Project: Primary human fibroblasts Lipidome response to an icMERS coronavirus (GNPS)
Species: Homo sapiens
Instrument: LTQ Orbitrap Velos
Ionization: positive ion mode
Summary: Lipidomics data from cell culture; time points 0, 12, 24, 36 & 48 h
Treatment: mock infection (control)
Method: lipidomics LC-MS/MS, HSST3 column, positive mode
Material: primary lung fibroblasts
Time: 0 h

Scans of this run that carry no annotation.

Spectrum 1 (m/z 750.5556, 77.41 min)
282.3492; 17.8
338.3757; 14.7
364.3114; 83.7
387.4095; 42.3
390.3632; 93.2
549.7356; 24.9
577.7477; 57.6
578.7228; 41.3
579.8465; 79.7
580.6743; 19.3
595.9597; 19.3
609.7342; 32.5
626.7604; 19.9
652.8488; 18.4
690.6615; 17.0
691.6406; 15.1
732.8182; 100.0
733.7184; 33.7

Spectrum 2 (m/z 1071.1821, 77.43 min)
1011.0359; 8.3
1027.2196; 4.4
1053.3015; 14.6
1054.2894; 100.0
1062.4036; 6.5

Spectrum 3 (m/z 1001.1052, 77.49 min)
573.1447; 9.3
606.6617; 10.1
645.7899; 16.1
804.6603; 11.6
889.7189; 9.4
909.3444; 10.8
941.7430; 14.8
942.7264; 16.6
943.8977; 10.0
955.2598; 9.5
957.7607; 11.7
966.2178; 14.8
969.1593; 13.1
979.2290; 11.9
983.1262; 100.0
984.2469; 78.6
985.0952; 13.4
992.2844; 15.0

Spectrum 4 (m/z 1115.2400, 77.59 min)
660.1156; 15.3
682.6334; 13.6
777.5646; 11.8
863.7705; 21.8
920.1266; 12.0
931.8707; 19.5
952.9773; 12.6
1009.3683; 10.6
1018.2141; 40.3
1030.4836; 14.9
1057.6185; 21.4
1075.3195; 10.6
1076.6224; 17.2
1077.2361; 11.9
1079.8256; 21.4
1097.1775; 100.0
1098.3042; 50.9
1099.2294; 11.4

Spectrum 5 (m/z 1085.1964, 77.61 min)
578.8457; 7.6
730.9694; 9.7
737.4718; 5.5
760.2114; 5.2
850.5685; 6.0
860.1161; 5.3
942.1564; 7.7
964.9708; 5.6
1001.1871; 6.5
1003.3774; 7.5
1009.3407; 7.4
1025.3712; 14.0
1027.3123; 6.7
1039.3661; 11.4
1049.3179; 11.6
1050.2368; 27.5
1067.0503; 89.2
1068.2484; 100.0

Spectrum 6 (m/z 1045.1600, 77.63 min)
513.7694; 8.8
603.5361; 9.2
765.0935; 13.4
831.4280; 13.9
869.8286; 11.6
894.6251; 14.7
915.1859; 8.8
921.0684; 8.9
961.0769; 9.5
965.9921; 11.8
983.3506; 11.9
984.9076; 12.7
985.9789; 16.0
998.4949; 9.0
1003.4391; 12.8
1026.8142; 35.8
1027.6814; 77.9
1028.4937; 100.0

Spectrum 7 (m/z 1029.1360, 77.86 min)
520.7780; 4.1
716.8148; 5.8
757.9928; 4.4
807.5946; 6.2
911.1265; 4.7
929.3489; 6.0
931.1652; 4.9
956.5353; 7.0
969.1698; 7.2
970.0455; 6.9
971.1344; 7.4
982.4243; 5.7
987.1997; 6.4
999.3425; 7.1
1011.1060; 25.1
1012.2954; 100.0
1020.1141; 5.7

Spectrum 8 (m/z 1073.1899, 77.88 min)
341.3624; 8.3
738.4862; 10.4
835.1263; 9.4
842.7916; 7.1
923.0160; 14.2
923.9823; 12.0
946.5365; 7.0
988.1503; 9.5
1012.4515; 12.4
1013.1512; 23.5
1013.9928; 21.9
1014.9548; 21.6
1015.9194; 7.1
1024.1453; 7.6
1055.3009; 42.5
1056.3430; 100.0
1057.4261; 11.2
1064.6578; 11.5

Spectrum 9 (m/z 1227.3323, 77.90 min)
641.9359; 9.1
765.6879; 7.5
771.2874; 8.5
848.9535; 9.2
872.1956; 10.5
938.1003; 8.6
942.7421; 7.5
982.0098; 10.0
1007.1145; 11.0
1095.3712; 14.7
1099.9564; 7.6
1141.9347; 7.4
1151.5386; 14.7
1167.4749; 11.4
1183.5795; 8.5
1192.5266; 42.4
1209.4849; 53.0
1210.3988; 100.0

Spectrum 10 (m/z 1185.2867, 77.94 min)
885.3939; 6.3
1125.4208; 4.3
1126.6564; 6.7
1141.6711; 5.9
1149.2340; 5.7
1167.4651; 29.4
1168.5111; 100.0

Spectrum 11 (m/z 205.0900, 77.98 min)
113.1526; 6.5
143.1840; 9.0
145.0717; 15.2
146.0276; 5.7
147.0009; 14.2
149.1705; 94.2
160.1920; 6.9
161.1956; 12.3
163.1736; 45.2
164.0360; 38.8
164.8198; 10.7
187.0960; 100.0
188.1439; 31.2
194.1707; 19.6

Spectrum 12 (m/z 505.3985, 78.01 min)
253.1745; 5.9
281.2345; 5.1
282.1665; 12.9
283.1818; 7.2
345.3561; 4.4
349.3685; 4.7
355.0247; 6.3
373.3639; 5.6
375.4561; 7.0
417.3897; 10.3
431.4590; 5.4
445.4304; 20.3
447.3593; 11.4
469.5259; 11.4
470.5312; 6.4
487.5104; 100.0
488.7942; 15.9
497.1393; 15.6

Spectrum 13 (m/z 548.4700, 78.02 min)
102.9847; 47.2
109.1011; 65.5
112.0756; 61.2
123.1165; 84.0
133.0853; 76.3
227.7576; 52.6
236.0043; 59.1
264.2675; 100.0
305.1373; 63.3
343.9482; 54.8
385.2638; 59.3
481.0568; 58.2
488.3225; 52.3
493.3512; 63.4
520.3616; 62.4
544.6199; 59.4

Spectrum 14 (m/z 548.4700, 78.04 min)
205.1419; 6.4
306.2640; 12.1
341.3788; 7.4
419.4843; 5.3
471.4165; 7.1
475.3728; 100.0
487.7161; 7.1
488.4904; 12.4
489.4530; 18.4
490.4102; 20.8
504.4171; 6.2
512.5429; 7.1
513.3662; 11.9
520.3727; 6.3
530.5016; 97.4
531.4329; 84.5
532.2585; 8.4
539.5456; 8.2

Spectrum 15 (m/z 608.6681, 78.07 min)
296.4212; 19.8
352.4841; 23.5
590.8481; 100.0
591.8211; 29.3

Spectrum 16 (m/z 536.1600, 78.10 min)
149.0445; 42.1
167.0550; 11.6
221.0838; 10.1
223.0629; 9.9
239.0944; 6.1
281.0504; 61.5
299.0609; 100.0
341.0165; 8.5
344.9753; 13.7
359.0275; 15.5
415.0354; 54.8
417.8562; 5.5
476.8691; 11.7
503.1065; 8.9

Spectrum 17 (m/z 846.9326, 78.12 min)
184.0726; 47.5
356.3873; 23.0
534.5950; 2.4
590.6588; 4.4
828.9272; 2.9
846.9337; 100.0

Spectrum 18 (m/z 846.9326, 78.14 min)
356.4424; 100.0
829.0697; 7.2
829.9988; 7.1

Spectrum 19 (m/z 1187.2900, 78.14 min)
102.8960; 12.9
161.1366; 13.1
201.1259; 100.0
202.1307; 27.3
203.8960; 12.6
470.2204; 14.9
681.0217; 13.6
692.3963; 18.6
815.8012; 14.6
1108.1941; 15.4
1159.5841; 27.6
1185.3269; 25.5

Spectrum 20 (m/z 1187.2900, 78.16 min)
416.4899; 14.4
575.7842; 15.9
619.7091; 14.6
656.8940; 17.4
766.8717; 12.9
826.8152; 12.9
831.6411; 11.5
1086.5320; 12.2
1127.2236; 35.2
1129.4781; 24.5
1134.7982; 15.3
1152.0603; 12.7
1152.7031; 16.5
1169.1245; 61.3
1169.8529; 24.8
1170.5447; 100.0
1171.3281; 12.0
1185.5902; 12.1

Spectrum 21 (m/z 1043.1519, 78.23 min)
519.7643; 6.0
595.8419; 6.1
687.7645; 13.5
689.1887; 7.0
692.4485; 9.6
773.9551; 6.4
789.5426; 6.8
909.1389; 11.6
927.0948; 7.3
982.9359; 16.5
984.0199; 16.5
990.2023; 8.1
1007.2112; 6.2
1013.2112; 8.5
1023.9698; 8.9
1025.2549; 100.0
1026.2368; 92.0
1027.1333; 6.0

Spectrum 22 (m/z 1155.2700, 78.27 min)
632.8826; 21.0
734.4481; 14.8
799.1982; 25.1
831.0061; 37.4
914.1094; 20.6
985.6279; 24.4
1004.2900; 36.0
1027.4828; 18.3
1069.3853; 18.2
1093.0302; 17.4
1095.4563; 19.1
1096.4083; 14.5
1109.3439; 30.0
1112.5826; 17.6
1120.0359; 24.7
1126.0741; 24.3
1137.4474; 100.0
1138.2529; 52.4

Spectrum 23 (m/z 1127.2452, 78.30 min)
367.4539; 15.1
468.2492; 11.7
590.8577; 10.5
635.0763; 13.8
676.1691; 12.2
842.9739; 15.8
856.6017; 12.0
878.7856; 11.9
941.7970; 15.1
1029.2759; 11.4
1030.3242; 15.5
1066.6927; 12.3
1082.8715; 11.4
1092.3091; 12.3
1096.2041; 15.2
1109.3296; 95.7
1110.2013; 100.0
1119.2639; 17.6

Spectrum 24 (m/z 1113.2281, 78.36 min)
702.8843; 16.5
705.5834; 11.6
741.7589; 10.3
806.9240; 8.8
817.3225; 14.0
825.7953; 10.0
831.2167; 12.5
851.0029; 8.9
860.8702; 16.7
884.3173; 21.2
909.1755; 9.7
971.1971; 9.6
1033.2698; 15.0
1054.2511; 12.3
1077.2145; 13.0
1083.4822; 11.8
1095.3031; 100.0
1096.8896; 14.3

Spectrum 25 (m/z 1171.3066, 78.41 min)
555.5327; 12.3
574.7931; 18.1
716.6566; 25.9
809.0813; 16.9
831.2405; 12.8
836.9666; 21.7
850.6317; 15.2
887.8160; 18.3
919.8197; 33.5
1028.8582; 29.0
1051.5057; 18.8
1077.2748; 26.5
1111.3883; 27.6
1119.5887; 25.8
1130.5779; 33.6
1153.2036; 100.0
1154.3784; 43.4
1155.3221; 28.3

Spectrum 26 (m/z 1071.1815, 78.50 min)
658.7099; 4.1
674.6893; 4.9
805.0542; 4.3
1011.2247; 6.2
1052.5137; 6.1
1053.3022; 22.6
1054.3715; 100.0

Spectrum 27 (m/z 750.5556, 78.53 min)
184.0875; 8.7
364.2519; 70.0
365.1531; 11.7
387.3661; 17.7
390.2924; 54.2
392.3217; 10.1
438.4738; 8.8
579.5316; 9.5
595.8019; 11.0
609.7375; 14.0
626.7269; 9.4
652.6672; 14.2
674.4589; 9.3
689.6145; 8.9
690.9359; 21.0
706.7937; 9.4
732.5840; 100.0
733.6968; 33.1

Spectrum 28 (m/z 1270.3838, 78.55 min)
496.5331; 21.4
620.6210; 15.9
626.6793; 15.1
667.2117; 20.1
694.7421; 58.4
864.7758; 22.3
893.9420; 13.7
899.1105; 18.7
1089.1302; 22.5
1183.2972; 16.7
1211.6888; 29.3
1214.4618; 16.8
1216.3647; 14.5
1225.7488; 14.2
1252.7990; 32.6
1253.6243; 100.0
1254.2579; 17.3
1268.4031; 15.6

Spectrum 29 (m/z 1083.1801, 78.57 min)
714.7670; 14.1
757.1558; 12.1
798.7286; 27.3
799.7323; 10.5
814.1061; 12.7
815.2480; 11.9
921.4120; 13.9
956.2588; 10.1
1021.2351; 9.1
1023.1371; 19.6
1024.9280; 15.5
1039.5748; 10.7
1047.3239; 13.9
1051.6381; 9.3
1052.9027; 20.6
1054.3030; 15.9
1065.2473; 100.0
1066.2897; 69.9

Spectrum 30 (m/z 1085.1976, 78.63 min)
817.1542; 8.8
831.9745; 7.1
899.4081; 7.5
964.9725; 6.2
986.4061; 7.1
1023.5234; 13.1
1025.0867; 12.3
1026.1077; 9.2
1027.0491; 12.1
1037.8939; 17.5
1042.3613; 6.1
1045.3334; 5.9
1050.3287; 6.4
1055.1846; 19.0
1066.3984; 7.2
1067.2678; 40.6
1068.3601; 100.0
1069.0066; 6.6

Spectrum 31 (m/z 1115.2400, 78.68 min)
422.5059; 16.2
442.4288; 15.6
559.3325; 12.6
739.6776; 12.9
789.0657; 14.4
846.1281; 12.9
861.1953; 40.7
863.5868; 31.6
918.3003; 17.5
985.9780; 20.3
1041.8839; 20.2
1043.4768; 16.2
1056.0044; 51.2
1075.3538; 15.3
1077.2411; 21.7
1097.4249; 100.0
1098.4431; 25.5
1113.4904; 18.3

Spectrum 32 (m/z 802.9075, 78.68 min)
802.4053; 0.5
802.4758; 0.6
802.5425; 0.7
802.6136; 0.6
802.6752; 0.6
802.9083; 100.0
803.1392; 0.6
803.1989; 0.7
803.2632; 0.7
803.3324; 0.7
803.3999; 0.7

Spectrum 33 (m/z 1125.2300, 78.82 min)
308.2679; 11.7
498.2979; 7.3
761.6890; 6.5
836.3937; 10.8
843.2333; 7.5
891.0664; 7.2
894.2992; 14.2
897.2305; 9.0
939.4792; 14.8
965.9484; 6.7
1053.6678; 6.8
1067.1508; 8.0
1068.2329; 7.5
1089.5570; 14.9
1090.4337; 18.1
1095.6117; 18.7
1107.3618; 59.0
1108.5123; 100.0

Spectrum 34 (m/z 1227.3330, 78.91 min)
1099.1614; 4.0
1167.6935; 4.1
1200.8217; 7.1
1209.3562; 15.1
1210.5511; 100.0

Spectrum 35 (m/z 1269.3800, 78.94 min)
366.4430; 11.6
631.7604; 12.0
697.9896; 10.8
708.8839; 22.2
736.8939; 12.1
871.9928; 11.5
902.0009; 25.6
971.5394; 14.8
1051.5533; 17.5
1060.3070; 15.8
1069.1503; 14.5
1149.5582; 10.3
1181.1600; 21.8
1207.2587; 16.3
1223.4385; 16.0
1237.5323; 15.0
1252.5743; 100.0
1253.4044; 16.4

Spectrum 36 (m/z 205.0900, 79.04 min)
109.1082; 7.0
110.0935; 8.5
121.1357; 41.6
123.1642; 10.3
125.1626; 5.2
127.0696; 13.4
135.1787; 45.7
142.0976; 5.4
145.1595; 11.7
146.0402; 6.7
149.1801; 100.0
152.0742; 10.2
162.0792; 26.7
163.0861; 26.1
164.0315; 30.4
187.1233; 52.9
188.1287; 18.9
189.1580; 5.6

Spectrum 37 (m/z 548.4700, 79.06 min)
109.1003; 67.3
116.8583; 43.1
120.9952; 100.0
121.9774; 47.5
162.9732; 49.1
177.9929; 45.0
201.0412; 48.7
213.1301; 56.8
213.1478; 49.4
323.9997; 47.5
421.4693; 49.7

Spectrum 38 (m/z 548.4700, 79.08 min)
362.3510; 7.3
379.1727; 7.1
380.3749; 7.9
399.4045; 7.4
419.4639; 7.6
461.1999; 9.3
471.3382; 8.4
472.3332; 7.3
474.8543; 9.8
489.4729; 17.2
490.5461; 13.0
505.7014; 10.6
512.4980; 8.5
530.5312; 91.6
531.4178; 100.0
532.4316; 10.1
539.4164; 16.3
540.0249; 8.4

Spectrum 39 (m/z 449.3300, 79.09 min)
99.1184; 17.2
143.1811; 9.1
153.1624; 4.8
289.2000; 24.2
290.1885; 49.1
291.2952; 66.9
295.3089; 4.8
308.3268; 16.7
309.2644; 24.2
335.3732; 4.7
375.4045; 9.9
389.3828; 22.9
390.7587; 5.2
391.3949; 20.9
413.5031; 12.8
431.3748; 100.0
432.3414; 25.6
433.2180; 15.1

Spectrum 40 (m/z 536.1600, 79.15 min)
149.0445; 44.1
167.0550; 12.0
221.0837; 9.8
223.0629; 9.8
239.0940; 5.6
281.0504; 63.2
299.0609; 100.0
341.0167; 9.0
344.9753; 13.0
359.0274; 15.0
415.0353; 56.5
417.8556; 6.9
476.8689; 15.0
503.1063; 8.0

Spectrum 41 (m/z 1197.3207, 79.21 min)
513.6569; 17.9
681.4491; 24.8
818.0236; 26.3
944.7295; 18.0
961.6342; 28.7
1012.1821; 29.4
1084.3398; 22.0
1099.2347; 32.2
1108.0984; 18.4
1119.2200; 23.3
1135.3214; 16.3
1137.2576; 21.4
1139.6534; 15.9
1151.0653; 15.9
1153.5532; 29.1
1154.3408; 30.3
1179.5382; 100.0
1180.2476; 44.6

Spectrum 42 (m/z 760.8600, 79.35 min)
184.0727; 79.1
760.8605; 100.0

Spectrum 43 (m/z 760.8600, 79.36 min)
184.0211; 100.0
185.0319; 4.3
281.0847; 14.1
282.1127; 7.1
283.1057; 10.2
431.2153; 7.5
503.1402; 4.2
504.2336; 6.6
505.1719; 16.7
506.2012; 4.4
742.7606; 18.0
743.7598; 10.5

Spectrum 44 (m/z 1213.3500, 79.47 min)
373.1118; 12.7
591.6058; 22.0
676.9615; 23.8
783.8959; 13.3
820.8748; 20.8
887.6946; 17.6
944.0540; 20.3
952.4843; 12.3
979.1876; 24.6
1081.2552; 12.6
1107.9950; 16.2
1115.2666; 14.8
1135.1023; 11.4
1169.3364; 15.5
1170.0845; 31.0
1173.5751; 19.1
1195.3485; 100.0
1196.3578; 70.4

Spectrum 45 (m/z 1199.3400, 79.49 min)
554.5868; 34.9
567.5182; 24.7
837.9838; 31.3
843.4047; 30.5
887.7875; 31.1
1093.3086; 23.5
1111.5133; 44.5
1119.7771; 22.7
1123.3182; 28.5
1139.3706; 45.2
1147.6758; 45.5
1151.1066; 68.7
1153.3763; 21.3
1155.5538; 30.7
1156.3438; 34.2
1179.3070; 47.0
1181.3224; 100.0
1183.3986; 21.9

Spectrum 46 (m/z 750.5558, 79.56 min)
364.3182; 41.2
371.2774; 17.2
387.3164; 22.3
389.7932; 12.8
390.4141; 44.9
392.2717; 14.1
609.5717; 12.6
626.7230; 34.6
652.6196; 26.2
663.5219; 10.4
665.2742; 17.8
690.6956; 27.1
691.6555; 16.6
707.5938; 22.3
715.2593; 26.9
722.1893; 10.6
732.6831; 100.0
733.7188; 30.5

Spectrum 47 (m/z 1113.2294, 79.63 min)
503.2988; 15.7
604.9296; 8.3
814.2750; 14.4
924.9874; 10.1
992.1307; 17.6
1024.9692; 19.6
1038.1997; 8.3
1039.4091; 22.8
1053.1992; 17.0
1066.6456; 9.9
1067.3606; 8.1
1070.3534; 14.2
1077.3203; 25.6
1084.0887; 10.2
1086.7733; 12.0
1095.2025; 100.0
1096.2849; 23.8
1096.9579; 9.4

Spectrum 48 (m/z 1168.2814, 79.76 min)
511.5114; 20.6
630.0226; 22.3
801.7156; 24.6
805.6829; 13.5
816.0706; 18.3
839.9355; 49.9
841.0670; 16.2
859.9825; 14.4
1082.8961; 28.8
1084.6327; 43.2
1108.0421; 18.3
1109.8513; 15.8
1110.5487; 29.1
1127.5157; 16.7
1133.5699; 18.9
1134.3330; 26.1
1151.2972; 73.3
1152.3636; 100.0

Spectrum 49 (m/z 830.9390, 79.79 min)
829.9477; 0.6
830.4639; 0.5
830.5346; 0.5
830.6080; 0.6
830.6806; 0.6
830.9388; 100.0
831.1871; 0.8
831.2586; 0.9
831.3322; 1.0
831.4028; 0.9

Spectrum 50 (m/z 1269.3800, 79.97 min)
836.6458; 4.3
885.1703; 6.0
1154.3400; 6.1
1182.5415; 4.2
1209.2180; 15.3
1210.0112; 10.3
1231.4109; 4.7
1234.6525; 8.6
1239.2877; 6.9
1251.3899; 30.4
1252.5719; 100.0

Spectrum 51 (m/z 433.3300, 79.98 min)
98.9840; 100.0
208.9525; 11.4
210.9495; 12.5

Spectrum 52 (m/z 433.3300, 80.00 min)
127.1009; 31.2
141.1054; 28.8
148.9920; 10.5
208.9854; 8.1
211.0349; 8.5
275.1403; 51.5
289.0841; 56.6
293.2411; 14.0
307.2358; 16.1
318.8694; 15.6
320.9461; 100.0
322.0354; 6.0
322.9521; 80.4
373.2475; 6.2
375.4333; 4.6
398.3223; 4.4
415.4193; 35.2
416.3903; 29.4

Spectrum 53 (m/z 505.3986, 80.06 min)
277.3326; 5.1
281.1188; 14.2
283.1837; 12.7
355.1602; 5.7
411.4034; 6.7
417.2697; 17.4
428.5116; 6.3
429.3390; 6.5
431.5176; 6.4
435.5035; 5.0
445.4833; 22.3
447.3726; 12.1
461.5489; 4.8
469.5508; 10.9
487.5446; 100.0
488.5167; 18.1
489.2180; 5.7
496.8210; 25.2

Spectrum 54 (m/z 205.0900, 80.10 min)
109.1465; 13.1
144.1680; 13.5
145.9589; 4.1
147.1347; 34.8
149.0488; 100.0
159.0498; 7.3
161.1763; 7.2
164.0766; 49.1
169.1921; 10.2
177.1493; 12.2
187.1476; 79.8
188.1302; 37.9
195.0997; 10.8

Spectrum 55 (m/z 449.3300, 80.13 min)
141.1414; 52.7
142.1565; 29.4
143.1879; 12.5
149.1262; 6.2
289.1662; 19.1
290.1918; 64.6
291.2208; 46.5
308.3103; 10.1
309.3206; 19.6
363.3952; 5.8
389.2803; 12.7
391.3076; 9.8
403.4709; 8.0
405.3955; 7.8
407.3634; 6.0
431.3585; 100.0
432.4186; 24.7
433.2278; 12.7

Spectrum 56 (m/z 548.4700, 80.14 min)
109.0416; 32.6
109.1017; 59.2
133.0852; 100.0
216.9504; 32.7
221.1131; 40.9
221.9029; 31.3
225.2412; 38.9
335.2952; 42.0
366.7467; 35.8
375.1701; 33.6
389.3136; 38.2
423.7019; 34.2
471.3169; 38.0
482.4042; 36.5
490.0410; 36.3
514.3787; 34.5
546.5501; 38.5

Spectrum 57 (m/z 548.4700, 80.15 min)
305.2209; 13.6
306.1557; 6.9
385.4590; 7.4
435.4060; 7.9
463.1059; 9.8
471.4104; 12.3
474.7019; 10.2
475.5305; 85.2
487.5857; 12.2
488.4105; 18.0
489.3546; 14.0
490.5191; 10.5
491.4223; 6.7
513.4924; 7.3
530.4788; 97.0
531.4333; 100.0
532.2382; 13.1
540.1894; 9.1

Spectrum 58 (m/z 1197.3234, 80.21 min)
644.8086; 18.8
719.9536; 23.3
830.0668; 13.5
858.0095; 15.0
885.6539; 12.6
912.0747; 13.6
935.0408; 12.0
1028.8229; 14.7
1109.9398; 27.2
1119.6552; 16.6
1137.9050; 11.9
1140.9976; 12.7
1151.3018; 35.3
1155.0621; 13.2
1171.8215; 40.3
1179.3281; 100.0
1180.1310; 21.0
1181.3263; 13.2

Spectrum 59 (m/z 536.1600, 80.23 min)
149.0444; 45.4
167.0549; 12.3
221.0836; 9.0
223.0628; 10.2
239.0942; 6.0
281.0502; 61.6
299.0607; 100.0
320.9182; 4.2
341.0165; 8.6
344.9753; 12.4
359.0272; 16.1
415.0351; 56.4
417.8557; 11.7
476.8687; 23.3
503.1061; 7.8

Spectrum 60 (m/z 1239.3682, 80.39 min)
472.3222; 22.2
546.8578; 22.1
655.7069; 24.4
930.2390; 15.3
1014.9855; 15.2
1091.0378; 15.8
1136.0142; 21.6
1158.3496; 21.8
1179.8779; 45.5
1182.6040; 35.8
1187.7943; 16.7
1195.3501; 32.5
1197.1195; 23.0
1204.3258; 18.7
1205.6470; 23.2
1221.6290; 100.0
1222.5201; 66.9
1231.3259; 29.0

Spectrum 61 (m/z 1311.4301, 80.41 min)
486.9008; 6.0
568.6126; 4.2
642.0018; 6.7
723.1522; 6.4
737.8651; 5.5
750.8309; 22.5
781.1046; 8.0
961.1948; 5.6
988.1924; 4.5
1008.1128; 5.6
1107.4344; 6.0
1237.1393; 5.0
1256.3021; 5.9
1276.5410; 6.6
1293.6716; 28.0
1294.6470; 100.0
1295.4406; 7.4

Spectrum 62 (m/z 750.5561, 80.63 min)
361.3016; 20.9
364.3724; 35.2
387.4160; 24.7
390.2572; 39.1
392.4391; 15.6
511.1967; 7.8
607.7410; 9.9
609.7338; 16.3
626.7259; 17.1
632.4838; 9.7
652.6974; 7.5
690.0746; 10.6
690.7363; 20.6
707.6488; 8.7
714.7124; 7.8
731.8884; 12.5
732.7738; 100.0
733.6892; 37.5

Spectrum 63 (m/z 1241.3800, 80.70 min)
534.5096; 28.1
664.7268; 26.3
666.0358; 20.6
704.5963; 22.9
790.9951; 24.9
925.1613; 22.8
993.2982; 25.9
1077.5381; 27.1
1113.5586; 51.7
1153.3881; 27.0
1180.0825; 46.7
1182.5811; 35.2
1188.0143; 23.9
1189.4363; 24.2
1199.9213; 34.0
1213.8384; 22.2
1223.4446; 100.0
1224.5470; 29.0

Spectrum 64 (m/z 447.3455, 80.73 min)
85.0975; 18.7
99.1114; 15.7
141.0854; 68.8
148.9621; 6.1
289.0822; 100.0
307.1661; 33.3
431.1552; 6.2

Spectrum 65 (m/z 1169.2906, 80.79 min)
368.3145; 14.7
395.2573; 11.7
521.9025; 15.8
611.6466; 18.1
666.8148; 12.2
706.4836; 13.2
835.8541; 17.2
837.0116; 46.8
854.8892; 13.7
889.0851; 12.5
918.4656; 19.0
984.7002; 19.1
1107.7314; 31.1
1110.2426; 21.6
1128.9998; 11.8
1140.4058; 19.3
1152.2821; 100.0
1153.2959; 12.1

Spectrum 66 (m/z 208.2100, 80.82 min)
207.1839; 14.1
207.2012; 1.9
207.8574; 0.6
207.9811; 0.6
208.0739; 0.6
208.0999; 1.4
208.1087; 0.7
208.1203; 0.8
208.1359; 1.9
208.1690; 68.9
208.2054; 100.0
208.2364; 0.7
208.2549; 0.9
208.2637; 0.7

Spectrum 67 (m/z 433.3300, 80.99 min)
98.9839; 100.0
208.9524; 22.8
210.9493; 31.4
320.9172; 4.4

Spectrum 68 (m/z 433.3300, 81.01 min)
99.1376; 10.3
127.1271; 26.2
141.0763; 39.0
149.0214; 17.0
209.0097; 10.4
210.9343; 11.5
275.1292; 43.2
289.2454; 39.2
293.2428; 14.5
307.1975; 13.3
319.0932; 15.2
320.9456; 100.0
322.0487; 7.1
322.9355; 79.8
323.9431; 6.3
373.3266; 11.1
415.3495; 55.4
416.4239; 25.4

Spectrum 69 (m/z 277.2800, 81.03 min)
132.1219; 38.5
146.1149; 100.0
259.2155; 11.0

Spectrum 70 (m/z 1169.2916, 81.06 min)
510.5186; 18.0
594.4700; 17.4
706.9479; 15.2
777.4257; 28.4
821.3816; 19.0
835.6390; 34.0
870.1686; 17.3
905.6395; 33.8
939.1401; 25.5
1108.5461; 20.5
1109.8319; 31.0
1110.7643; 33.9
1111.5383; 20.2
1123.5016; 55.6
1134.6353; 28.9
1139.6311; 33.4
1151.3082; 100.0
1152.0546; 80.1

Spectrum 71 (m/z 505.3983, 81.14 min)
281.0428; 18.8
283.1387; 17.3
355.1547; 10.5
387.0075; 5.8
417.1277; 13.0
420.1670; 8.1
428.2303; 7.1
445.2671; 24.8
447.2830; 17.0
448.3438; 7.1
459.6898; 6.1
461.4069; 6.5
469.3559; 8.3
487.4666; 100.0
488.4176; 14.7
489.1120; 8.7
496.6714; 24.0
497.4396; 15.9

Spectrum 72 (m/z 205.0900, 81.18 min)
133.1762; 5.6
144.0898; 9.7
144.8875; 11.2
147.0068; 13.0
149.0994; 100.0
163.2131; 21.6
163.9889; 24.5
177.0937; 38.3
187.1765; 53.9
188.0779; 18.1

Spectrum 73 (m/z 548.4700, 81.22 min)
306.2614; 16.7
361.2961; 9.0
419.4135; 8.6
471.3492; 17.5
475.3920; 85.7
476.0339; 10.5
487.4056; 11.0
488.4808; 14.7
490.4688; 16.5
491.4366; 9.0
506.3446; 12.2
512.5133; 11.5
513.4017; 15.8
520.5862; 7.8
529.2791; 7.8
530.4223; 78.4
531.4899; 100.0
539.8553; 8.7

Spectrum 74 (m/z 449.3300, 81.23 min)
85.0999; 15.7
100.1119; 13.1
141.1293; 52.2
142.1502; 37.5
143.1164; 14.1
289.1968; 26.1
290.2194; 56.4
291.2204; 56.2
308.2101; 23.2
309.2369; 32.5
347.2784; 6.5
389.3918; 19.2
391.3425; 13.9
393.1617; 8.5
405.3367; 9.0
431.3958; 100.0
432.3615; 13.1
433.1576; 19.6
